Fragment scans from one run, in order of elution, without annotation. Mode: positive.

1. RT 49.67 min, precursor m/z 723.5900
# mz  Relative intensity
184.082  999
185.070  210
186.060  46
664.638  114
704.771  54
705.704  58

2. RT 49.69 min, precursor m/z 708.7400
# mz  Relative intensity
184.072  999
185.076  124
186.077  119
354.371  120
355.375  132
652.420  31

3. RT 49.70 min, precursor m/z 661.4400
# mz  Relative intensity
493.249  117
549.311  450
605.374  890
661.436  999

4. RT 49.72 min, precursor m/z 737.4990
# mz  Relative intensity
184.074  842
364.351  235
555.677  184
597.695  238
661.710  283
662.549  999
679.640  767
680.700  378
720.659  654
721.704  193

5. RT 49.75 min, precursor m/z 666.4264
# mz  Relative intensity
311.308  73
525.561  73
592.448  72
606.594  72
608.682  93
609.474  94
610.543  439
647.920  130
648.596  999
649.631  217

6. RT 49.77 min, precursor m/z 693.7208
# mz  Relative intensity
146.981  132
184.073  999
185.076  153
186.077  34
340.356  75
354.372  304
547.471  38
569.454  60

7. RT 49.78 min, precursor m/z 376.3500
# mz  Relative intensity
375.374  27
376.193  6
376.259  107
376.354  999
376.415  7
376.462  6

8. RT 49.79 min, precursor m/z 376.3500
# mz  Relative intensity
109.062  672
137.174  506
139.154  386
165.106  999
179.034  345
258.283  353
292.338  635
293.316  462
341.338  367
359.411  701

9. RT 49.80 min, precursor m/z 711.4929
# mz  Relative intensity
105.069  47
146.981  373
184.073  114
185.077  35
340.320  61
363.172  45
488.484  61
528.474  999
580.636  55
652.465  103

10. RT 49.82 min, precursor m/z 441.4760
# mz  Relative intensity
156.126  112
189.081  109
203.108  149
273.236  895
315.286  120
357.404  162
385.454  128
423.462  999
424.415  522
441.470  542

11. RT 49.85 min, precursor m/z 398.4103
# mz  Relative intensity
97.101  38
352.392  52
354.370  34
368.382  45
370.403  999
380.387  362

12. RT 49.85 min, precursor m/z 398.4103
# mz  Relative intensity
299.286  33
371.441  146
380.463  999

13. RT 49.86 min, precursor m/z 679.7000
# mz  Relative intensity
184.073  943
185.076  167
340.356  999
567.323  38

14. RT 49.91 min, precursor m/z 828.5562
# mz  Relative intensity
184.109  121
472.103  123
476.417  390
574.209  261
743.856  157
768.694  434
792.698  121
794.860  129
810.743  999
811.705  182

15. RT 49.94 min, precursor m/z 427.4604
# mz  Relative intensity
185.148  627
203.173  214
217.098  80
269.222  508
287.251  140
297.296  240
315.260  999
409.482  648
410.488  543
427.461  276

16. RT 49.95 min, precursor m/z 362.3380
# mz  Relative intensity
151.174  410
178.215  273
246.195  196
288.273  199
303.252  298
305.363  383
307.334  319
326.683  271
327.338  199
345.304  999

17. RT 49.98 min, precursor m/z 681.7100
# mz  Relative intensity
184.072  237
185.077  85
186.078  75
340.356  568
341.359  999
342.363  568
569.309  81
625.445  59
649.541  130
674.680  61

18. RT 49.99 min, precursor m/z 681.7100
# mz  Relative intensity
340.414  515
341.410  999
342.400  538
625.471  67
663.578  41

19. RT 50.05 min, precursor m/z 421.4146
# mz  Relative intensity
151.178  129
239.217  68
267.288  84
281.305  77
295.322  112
309.386  66
337.370  79
365.344  175
385.421  132
403.452  999

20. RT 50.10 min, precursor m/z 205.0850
# mz  Relative intensity
109.098  190
135.147  174
144.145  133
149.124  999
163.162  438
164.025  68
177.135  142
187.215  408
189.101  44

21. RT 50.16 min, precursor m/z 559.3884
# mz  Relative intensity
446.431  45
503.332  999
540.595  54
541.564  198
542.473  50

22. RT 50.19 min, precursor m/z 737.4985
# mz  Relative intensity
184.071  669
255.315  421
593.568  345
596.597  762
610.863  471
677.632  780
679.023  791
679.781  612
718.649  950
719.663  999

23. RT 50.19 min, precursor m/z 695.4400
# mz  Relative intensity
184.073  933
185.076  269
186.077  160
527.254  737
535.295  140
536.304  93
583.316  999
591.358  189
639.378  425
647.421  170

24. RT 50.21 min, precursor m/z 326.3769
# mz  Relative intensity
85.085  999
99.062  166
113.134  130
249.179  64
266.223  147
284.237  92
290.332  112
298.351  131
308.316  498
309.350  130

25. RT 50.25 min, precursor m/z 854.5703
# mz  Relative intensity
669.696  187
681.735  71
695.643  86
767.634  168
769.779  69
820.120  75
820.850  134
822.859  79
836.745  999
837.778  196

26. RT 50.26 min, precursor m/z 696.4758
# mz  Relative intensity
640.501  108
641.506  202
680.526  999

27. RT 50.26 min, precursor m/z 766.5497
# mz  Relative intensity
133.086  43
184.073  999
185.076  159
186.077  43
495.260  31
511.262  55
567.321  140
623.383  97

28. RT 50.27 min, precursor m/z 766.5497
# mz  Relative intensity
184.112  374
377.327  141
403.410  85
623.553  150
625.612  524
679.541  999
706.855  125
747.794  85
748.799  344
749.629  487

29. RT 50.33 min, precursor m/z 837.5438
# mz  Relative intensity
555.407  87
577.667  166
581.487  98
652.610  364
706.760  86
707.680  140
725.822  91
752.725  999
778.820  98
819.713  438

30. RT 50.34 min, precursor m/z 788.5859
# mz  Relative intensity
183.991  211
601.672  113
602.610  122
603.604  999
730.736  269
770.765  56

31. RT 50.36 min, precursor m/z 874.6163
# mz  Relative intensity
195.002  409
196.111  958
339.409  93
614.746  58
689.067  51
689.771  999
690.766  79
838.873  54
856.753  207
857.741  63

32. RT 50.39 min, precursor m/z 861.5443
# mz  Relative intensity
283.023  828
284.084  356
285.132  269
519.742  136
577.573  125
579.677  375
600.658  166
601.706  791
730.653  999
844.818  123

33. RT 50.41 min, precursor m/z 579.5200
# mz  Relative intensity
239.263  599
240.240  441
247.245  193
248.268  213
265.273  925
266.262  999
267.186  140
321.314  351
322.323  511
504.585  370

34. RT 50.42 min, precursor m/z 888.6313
# mz  Relative intensity
194.984  282
210.144  999
211.220  381
629.789  131
813.616  113
829.802  110
830.740  74
857.752  92
871.755  471
872.603  109

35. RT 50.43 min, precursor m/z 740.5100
# mz  Relative intensity
265.261  575
303.255  404
377.316  346
401.244  264
475.364  264
603.655  587
604.680  444
681.601  271
695.527  999
722.639  351

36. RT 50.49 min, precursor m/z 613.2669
# mz  Relative intensity
239.171  391
339.978  288
355.014  90
356.157  179
357.084  188
358.076  205
557.517  114
594.682  405
595.616  584
596.284  999

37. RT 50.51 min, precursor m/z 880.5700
# mz  Relative intensity
283.277  588
286.991  999
309.333  637
310.267  258
475.535  259
768.248  329
768.898  817
848.724  300
862.988  969
863.822  406

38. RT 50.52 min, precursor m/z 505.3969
# mz  Relative intensity
445.458  66
448.831  31
449.449  139
459.541  82
469.535  92
475.578  110
486.551  49
487.553  999
488.533  45

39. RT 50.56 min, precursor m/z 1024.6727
# mz  Relative intensity
519.511  33
520.627  272
538.649  137
682.705  36
844.824  188
862.771  72
866.827  49
894.796  56
1006.897  999
1008.364  39

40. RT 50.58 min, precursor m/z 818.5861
# mz  Relative intensity
184.144  93
633.810  360
646.861  109
733.907  91
758.906  133
759.697  221
760.676  304
782.797  194
800.805  999
801.826  107

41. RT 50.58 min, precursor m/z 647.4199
# mz  Relative intensity
479.233  89
535.295  633
591.358  999
647.420  728

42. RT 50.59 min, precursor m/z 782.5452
# mz  Relative intensity
184.048  999
185.014  178
262.145  60
599.691  73
641.704  219
647.676  102
695.453  323
723.655  382
763.798  42
764.796  277

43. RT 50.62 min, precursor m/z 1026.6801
# mz  Relative intensity
520.597  59
521.600  106
522.634  125
539.627  54
540.462  70
684.811  67
846.795  91
864.016  75
864.928  106
1008.906  999

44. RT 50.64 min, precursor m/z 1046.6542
# mz  Relative intensity
498.465  47
499.413  40
884.762  999
885.743  375

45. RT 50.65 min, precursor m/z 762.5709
# mz  Relative intensity
184.018  999
184.993  161
575.653  89
577.611  566
621.586  297
675.586  92
704.602  425
743.953  100
744.693  439
745.589  105

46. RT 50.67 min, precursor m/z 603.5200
# mz  Relative intensity
244.274  63
265.273  104
313.368  247
314.280  403
315.307  205
341.334  528
342.332  999
343.335  544
585.620  328
586.608  78

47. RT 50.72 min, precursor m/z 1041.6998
# mz  Relative intensity
555.598  324
929.050  272
938.094  213
981.985  238
983.869  276
1007.058  388
1009.900  369
1016.964  220
1023.958  999
1024.686  219

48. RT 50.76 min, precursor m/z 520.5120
# mz  Relative intensity
252.268  145
264.268  999
265.272  79
282.279  254

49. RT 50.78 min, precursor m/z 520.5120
# mz  Relative intensity
264.324  999
264.956  75
282.342  105
502.612  848
503.360  48

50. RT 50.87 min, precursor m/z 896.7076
# mz  Relative intensity
227.188  566
255.250  78
271.273  31
283.286  999
327.367  39
415.356  42
878.934  42
879.758  41

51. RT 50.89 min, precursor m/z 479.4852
# mz  Relative intensity
109.112  273
111.126  180
123.112  246
125.122  242
137.112  183
151.126  538
193.213  332
423.405  789
460.517  192
461.522  999

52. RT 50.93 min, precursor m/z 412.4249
# mz  Relative intensity
282.295  609
316.284  73
354.694  197
377.430  270
381.448  175
383.743  363
384.465  173
393.316  101
395.419  999
403.419  231

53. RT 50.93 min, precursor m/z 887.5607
# mz  Relative intensity
106.910  99
167.120  84
184.073  999
265.100  81
283.019  404
345.279  92
474.564  81
627.539  171
707.448  84
844.563  91

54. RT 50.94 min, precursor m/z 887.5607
# mz  Relative intensity
283.162  70
605.647  38
627.651  999
756.721  773
869.808  66

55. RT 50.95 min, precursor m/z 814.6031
# mz  Relative intensity
184.046  519
227.261  108
255.233  45
283.318  49
627.729  87
628.726  110
629.667  999
702.773  45
756.809  65
796.783  327

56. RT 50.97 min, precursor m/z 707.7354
# mz  Relative intensity
184.073  999
185.076  38
186.078  38
354.372  321
355.375  328

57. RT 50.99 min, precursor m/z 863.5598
# mz  Relative intensity
520.818  119
521.687  150
539.530  205
577.599  390
581.496  171
603.696  201
732.923  186
805.036  95
844.876  105
845.881  999

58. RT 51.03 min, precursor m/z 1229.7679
# mz  Relative intensity
557.440  611
616.734  384
732.859  263
864.953  311
1027.041  331
1047.964  385
1099.072  741
1116.069  480
1117.218  301
1211.876  999

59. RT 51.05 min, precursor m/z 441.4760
# mz  Relative intensity
231.111  849
273.164  608
283.299  83
299.223  105
381.416  87
383.346  115
385.400  190
395.451  110
423.415  999
424.396  141

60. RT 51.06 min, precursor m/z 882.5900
# mz  Relative intensity
287.040  293
577.587  999
627.752  161
697.775  168
769.822  125
824.562  271
825.941  119
846.601  158
864.661  638
865.711  170

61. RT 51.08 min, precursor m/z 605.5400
# mz  Relative intensity
247.242  206
248.219  195
265.242  936
266.216  999
267.196  223
321.273  266
322.281  383
530.620  314
549.498  196
587.682  252

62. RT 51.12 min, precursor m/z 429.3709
# mz  Relative intensity
173.124  141
201.168  999
219.162  99
243.219  38
341.071  47
373.370  33
411.424  81

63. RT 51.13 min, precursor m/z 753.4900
# mz  Relative intensity
146.981  87
184.073  999
185.076  118
548.473  35
570.455  103
649.427  48
694.447  45

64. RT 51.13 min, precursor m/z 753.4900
# mz  Relative intensity
184.025  899
185.002  87
569.596  177
570.622  214
649.620  155
693.592  967
694.590  999
706.606  84
707.580  899
735.795  67

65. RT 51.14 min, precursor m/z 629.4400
# mz  Relative intensity
271.221  43
339.297  527
340.297  999
341.301  473
382.414  38
517.587  93
555.685  38
571.615  60
610.986  110
611.688  204

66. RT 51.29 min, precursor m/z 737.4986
# mz  Relative intensity
184.104  54
551.616  54
552.564  308
639.599  228
647.537  57
661.605  44
679.481  999
718.862  42
719.761  223
720.694  82

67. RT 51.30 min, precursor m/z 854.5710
# mz  Relative intensity
575.686  746
594.880  320
669.784  322
742.882  311
794.812  567
796.725  502
822.513  253
835.833  229
836.882  999
837.718  459

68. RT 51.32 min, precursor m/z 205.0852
# mz  Relative intensity
104.053  184
109.136  158
135.123  305
148.093  84
149.163  999
159.149  105
163.166  468
163.949  178
187.143  302
188.146  377

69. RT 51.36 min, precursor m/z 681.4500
# mz  Relative intensity
494.251  73
495.255  141
497.270  58
549.308  55
550.314  297
551.318  647
553.333  62
606.377  190
607.381  999
663.442  519

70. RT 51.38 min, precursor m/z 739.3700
# mz  Relative intensity
365.304  57
475.447  37
598.511  119
603.795  45
680.724  37
681.602  83
720.835  76
721.779  128
722.443  999

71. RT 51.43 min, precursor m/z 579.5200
# mz  Relative intensity
237.232  236
239.274  552
240.261  478
265.282  925
266.283  999
321.345  283
322.351  466
341.370  384
342.368  471
504.612  352

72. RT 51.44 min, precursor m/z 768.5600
# mz  Relative intensity
184.074  999
361.346  174
405.356  237
488.508  115
627.671  539
679.582  334
680.653  191
681.606  480
709.581  335
750.666  433

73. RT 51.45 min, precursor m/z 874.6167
# mz  Relative intensity
195.055  378
196.164  556
581.674  48
605.616  78
614.713  54
679.615  125
680.725  107
689.753  999
757.719  196
856.858  201

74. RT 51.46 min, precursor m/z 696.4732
# mz  Relative intensity
419.358  191
420.272  210
475.324  193
476.371  312
638.690  117
639.720  226
640.477  999
648.523  240
678.727  408
679.575  796

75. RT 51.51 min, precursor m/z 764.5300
# mz  Relative intensity
184.030  72
577.643  150
578.658  199
579.608  999
580.227  38

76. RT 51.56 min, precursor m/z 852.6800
# mz  Relative intensity
227.183  509
255.251  436
283.272  999
284.212  51
368.393  143
369.381  106
402.256  42
651.622  120
652.650  249
734.726  59

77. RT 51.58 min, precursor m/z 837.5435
# mz  Relative intensity
577.683  89
578.570  98
652.623  999
681.587  112
752.711  153
777.725  133
778.754  82
779.843  174
802.064  105
819.663  361

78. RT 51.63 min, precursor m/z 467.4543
# mz  Relative intensity
169.113  313
309.243  131
366.372  338
367.377  214
407.474  239
411.439  170
435.503  233
448.506  579
449.438  999
450.221  371

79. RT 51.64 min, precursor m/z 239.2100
# mz  Relative intensity
124.105  184
125.150  77
138.038  132
139.186  145
166.171  140
167.131  157
182.174  360
196.221  164
221.220  999
222.193  301

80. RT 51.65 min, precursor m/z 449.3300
# mz  Relative intensity
123.046  58
137.068  49
189.124  45
291.200  63
373.406  157
391.436  169
407.493  50
413.445  273
431.480  999
433.056  537

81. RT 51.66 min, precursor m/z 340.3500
# mz  Relative intensity
98.110  73
138.126  54
248.307  55
280.248  145
298.267  77
305.245  69
312.280  63
322.345  999
323.347  298
325.039  728

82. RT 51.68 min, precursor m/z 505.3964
# mz  Relative intensity
429.475  43
431.516  43
445.414  98
447.500  90
449.447  216
473.519  204
475.511  423
486.744  91
487.510  999
488.497  127

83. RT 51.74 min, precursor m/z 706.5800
# mz  Relative intensity
184.073  999
185.076  290
186.077  220

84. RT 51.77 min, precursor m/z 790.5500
# mz  Relative intensity
184.027  39
603.667  134
604.672  174
605.618  999
606.303  46

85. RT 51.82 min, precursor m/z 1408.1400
# mz  Relative intensity
686.724  36
703.691  747
704.692  999
705.684  348
717.747  40
718.730  41
886.786  414
887.767  705
888.772  315

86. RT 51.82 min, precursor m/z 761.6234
# mz  Relative intensity
184.054  963
185.114  136
283.305  91
343.081  90
522.630  70
575.659  155
576.582  999
620.800  249
703.846  223
743.800  141

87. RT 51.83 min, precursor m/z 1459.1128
# mz  Relative intensity
703.703  526
756.653  782
770.771  83
939.775  999

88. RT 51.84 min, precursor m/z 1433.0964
# mz  Relative intensity
703.695  586
730.668  844
744.724  82
913.725  999

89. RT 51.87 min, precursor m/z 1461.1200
# mz  Relative intensity
703.664  404
704.689  448
705.705  113
730.662  97
756.696  595
757.659  755
758.677  243
939.810  581
940.778  999
941.766  371

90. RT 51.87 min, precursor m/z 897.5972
# mz  Relative intensity
586.575  589
703.848  999
735.805  400
780.830  484
785.403  407
794.915  404
838.791  507
839.922  873
879.844  951
880.747  434

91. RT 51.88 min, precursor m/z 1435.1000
# mz  Relative intensity
703.719  450
704.728  596
705.770  181
730.691  611
731.685  774
732.663  250
745.665  77
913.760  612
914.771  999
915.769  455

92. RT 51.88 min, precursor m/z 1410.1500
# mz  Relative intensity
124.999  52
184.073  999
185.076  247
186.077  120

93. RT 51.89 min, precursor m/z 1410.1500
# mz  Relative intensity
703.738  386
704.722  845
705.695  999
706.697  628
707.804  183
886.809  121
887.805  486
888.783  731
889.815  642
890.791  187

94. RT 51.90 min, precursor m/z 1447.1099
# mz  Relative intensity
703.696  584
744.691  895
758.711  92
927.760  999

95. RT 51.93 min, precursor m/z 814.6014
# mz  Relative intensity
184.041  273
283.319  67
628.764  128
629.644  999
754.840  53
756.763  93
757.531  34
765.839  31
796.748  97
797.673  43

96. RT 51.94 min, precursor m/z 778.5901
# mz  Relative intensity
184.002  999
389.305  33
390.360  60
595.541  219
719.525  986
720.203  44
760.713  55

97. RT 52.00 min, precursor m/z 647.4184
# mz  Relative intensity
479.234  58
535.295  533
591.358  999
647.421  924

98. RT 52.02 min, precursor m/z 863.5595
# mz  Relative intensity
520.688  40
521.642  240
538.815  40
539.595  50
603.715  262
730.876  42
731.755  84
732.793  116
845.798  999
846.828  99

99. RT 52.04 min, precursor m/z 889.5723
# mz  Relative intensity
581.170  119
629.613  649
704.755  172
705.744  246
706.728  999
757.751  331
758.678  537
831.842  136
857.812  115
871.832  675

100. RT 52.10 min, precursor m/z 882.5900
# mz  Relative intensity
308.129  341
565.028  189
727.738  189
770.809  269
783.002  244
824.777  521
846.191  350
864.200  203
864.945  999
865.804  459

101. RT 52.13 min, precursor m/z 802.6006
# mz  Relative intensity
184.049  999
603.727  717
604.559  150
617.670  405
683.696  141
742.735  223
743.667  945
768.789  142
784.693  648
785.691  260

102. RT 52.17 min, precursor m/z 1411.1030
# mz  Relative intensity
703.733  44
704.681  90
705.778  87
706.674  999
707.681  129
708.672  68
720.694  116
889.782  110
890.809  158
891.771  145

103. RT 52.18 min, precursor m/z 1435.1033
# mz  Relative intensity
706.667  944
707.642  352
720.673  129
730.650  999
731.652  426
744.673  150
745.649  60
913.694  64
914.746  55
1378.260  50

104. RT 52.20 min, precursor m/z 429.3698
# mz  Relative intensity
173.074  148
201.081  999
217.116  64
219.121  83
243.124  72
318.892  42
341.011  612
411.394  112
412.293  32

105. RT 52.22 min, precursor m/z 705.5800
# mz  Relative intensity
184.072  999
185.076  248
186.077  114

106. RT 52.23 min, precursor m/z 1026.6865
# mz  Relative intensity
522.593  220
540.601  999
702.608  205
864.704  351
1008.925  48

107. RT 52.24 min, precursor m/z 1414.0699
# mz  Relative intensity
706.703  859
707.687  999
708.666  261
720.676  126
721.694  133
722.668  41
889.763  46
890.778  66
1354.164  45

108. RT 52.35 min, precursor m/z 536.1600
# mz  Relative intensity
281.014  171
342.377  83
479.339  43
503.200  322
517.552  130
519.001  999
519.692  42

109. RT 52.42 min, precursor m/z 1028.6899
# mz  Relative intensity
523.679  175
524.662  176
540.652  544
541.637  999
542.630  889
703.647  261
704.701  197
865.788  182
866.854  528
1010.927  214

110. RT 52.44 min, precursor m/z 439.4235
# mz  Relative intensity
98.124  53
115.100  999
140.099  69
153.151  128
171.172  636
185.100  570
200.149  341
410.506  55
411.484  41
421.512  239

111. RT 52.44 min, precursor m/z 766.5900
# mz  Relative intensity
346.339  95
377.299  292
390.342  99
581.715  137
583.583  176
625.608  245
707.589  999
708.701  506
748.707  276
749.717  111

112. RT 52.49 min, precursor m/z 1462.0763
# mz  Relative intensity
706.661  844
707.680  373
720.700  142
721.708  57
756.690  999
757.692  510
770.730  134
771.775  65
889.820  55
939.783  68

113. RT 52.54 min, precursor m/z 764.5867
# mz  Relative intensity
577.645  151
578.638  174
579.602  999
580.231  50
623.645  84
706.629  824

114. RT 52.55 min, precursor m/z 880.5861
# mz  Relative intensity
227.123  333
575.324  270
618.871  322
768.961  999
793.932  405
805.150  299
820.520  423
822.771  661
862.908  893
863.879  502

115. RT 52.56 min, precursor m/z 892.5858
# mz  Relative intensity
227.217  324
283.247  501
309.276  314
662.385  291
707.778  217
832.781  238
833.631  248
874.789  999
875.961  393
876.648  190

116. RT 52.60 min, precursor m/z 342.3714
# mz  Relative intensity
111.014  160
112.084  71
123.142  148
140.116  62
282.259  198
285.336  132
298.371  79
310.232  62
325.301  999
326.170  71

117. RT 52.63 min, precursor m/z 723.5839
# mz  Relative intensity
102.091  156
123.116  90
184.073  433
184.169  181
202.107  93
283.262  111
302.195  127
340.320  999
623.497  107
723.585  149

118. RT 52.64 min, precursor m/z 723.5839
# mz  Relative intensity
184.109  400
283.274  94
302.228  206
340.376  999
366.367  64
422.453  69
467.442  185
583.593  170
623.637  900
705.703  111

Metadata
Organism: Homo sapiens
Instrument: LTQ Orbitrap Velos
Preparation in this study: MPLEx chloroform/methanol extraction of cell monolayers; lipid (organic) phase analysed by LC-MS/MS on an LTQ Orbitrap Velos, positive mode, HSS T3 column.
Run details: treatment: mock infection; material: primary human airway epithelial cells; time: 36 h; method: lipidomics LC-MS/MS positive mode, HSS T3 column, LTQ Orbitrap Velos
Dataset: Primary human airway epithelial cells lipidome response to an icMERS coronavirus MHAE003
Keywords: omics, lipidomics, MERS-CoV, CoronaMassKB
